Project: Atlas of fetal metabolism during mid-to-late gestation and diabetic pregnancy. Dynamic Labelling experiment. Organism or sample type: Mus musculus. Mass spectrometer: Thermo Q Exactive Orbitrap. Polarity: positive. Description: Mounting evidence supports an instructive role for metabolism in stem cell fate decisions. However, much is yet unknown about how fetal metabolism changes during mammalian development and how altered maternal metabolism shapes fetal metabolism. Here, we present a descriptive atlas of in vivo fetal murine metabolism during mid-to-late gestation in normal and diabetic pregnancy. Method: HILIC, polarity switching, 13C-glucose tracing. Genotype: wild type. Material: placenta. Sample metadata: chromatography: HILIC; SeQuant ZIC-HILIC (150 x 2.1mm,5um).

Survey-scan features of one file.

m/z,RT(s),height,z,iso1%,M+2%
146.9801,160,7.0e4,-,-,-
121.9661,160,2.2e4,-,-,-
103.9558,160,2.0e4,-,-,-
119.0604,160,1.6e4,-,-,-
79.0416,160,1.3e4,-,-,-
108.0446,160,1.3e4,-,-,-
382.8755,160,1.0e4,-,-,-
96.0447,160,9.0e3,-,-,-
122.0601,160,6.7e3,-,-,-
193.1583,160,6.1e3,-,-,-
536.1635,160,5.6e3,-,-,-
96.0640,160,5.2e3,-,-,-
112.1175,164,1.7e4,-,-,-
97.0400,164,1.1e4,-,-,-
113.0961,164,4.5e3,-,-,-
142.0861,167,1.0e5,-,-,-
112.1163,167,5.0e4,-,-,-
170.0922,167,2.3e4,-,-,-
211.1689,167,7.1e3,-,-,-
354.2097,167,4.3e3,-,-,-
405.1984,170,1.6e4,-,-,-
261.1204,170,1.5e4,-,-,-
153.0590,170,1.3e4,-,-,-
250.0926,170,1.1e4,-,-,-
112.1186,170,9.6e3,-,-,-
117.1023,170,9.5e3,-,-,-
110.0603,170,9.3e3,-,-,-
121.0396,170,9.0e3,-,-,-
174.1486,170,6.6e3,-,-,-
199.1073,170,5.5e3,-,-,-
147.0761,173,3.3e4,-,-,-
361.1382,173,6.8e3,-,-,-
252.1084,173,6.6e3,-,-,-
148.0966,173,6.5e3,-,-,-
88.0761,176,7.7e4,-,-,-
244.1538,176,5.5e4,-,-,-
253.1175,176,3.1e4,-,-,-
200.0914,176,2.0e4,-,-,-
122.0236,176,1.5e4,-,-,-
150.0265,176,1.5e4,-,-,-
